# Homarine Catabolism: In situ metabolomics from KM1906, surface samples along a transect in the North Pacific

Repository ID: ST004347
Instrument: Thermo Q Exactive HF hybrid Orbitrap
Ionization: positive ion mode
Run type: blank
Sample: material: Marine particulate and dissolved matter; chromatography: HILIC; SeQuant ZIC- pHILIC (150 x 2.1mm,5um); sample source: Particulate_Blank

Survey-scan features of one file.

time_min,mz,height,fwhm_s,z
18.33,202.040,2.7e4,16,-
18.34,155.107,3.0e4,9,-
18.36,94.544,6.3e4,16,-
18.36,111.040,3.0e4,16,-
18.36,115.557,3.0e4,15,-
18.36,650.885,2.8e4,7,-
18.36,151.096,2.7e4,6,-
18.36,71.030,2.7e4,9,-
18.36,102.029,2.5e4,7,-
18.37,627.912,3.3e4,8,-
18.37,350.017,3.2e4,36,-
18.37,229.199,3.1e4,7,-
18.37,123.395,3.0e4,5,-
18.37,122.097,2.7e4,17,-
18.39,142.002,1.0e5,32,-
18.39,475.935,2.6e4,5,-
18.40,409.938,2.8e4,5,-
18.42,605.893,4.1e4,24,-
18.42,383.400,2.7e4,22,-
18.43,211.097,4.2e4,34,-
18.43,215.164,3.8e4,15,-
18.43,648.888,3.6e4,17,-
18.45,523.897,3.7e4,15,-
18.45,100.040,2.7e4,24,-
18.46,626.910,3.7e4,50,-
18.46,122.970,3.0e4,7,-
18.46,153.033,2.9e4,14,-
18.46,171.102,2.9e4,17,-
18.46,303.902,2.5e4,5,-
18.48,227.024,3.9e4,30,-
18.48,260.009,3.7e4,8,-
18.48,130.086,3.1e4,28,-
18.48,501.951,3.0e4,5,-
18.48,145.986,2.9e4,29,-
18.48,669.865,2.8e4,5,-
18.49,137.057,6.0e4,5,-
18.49,120.056,5.1e4,12,-
18.49,99.056,4.6e4,24,-
18.49,122.687,3.3e4,54,-
18.49,142.123,2.9e4,27,-
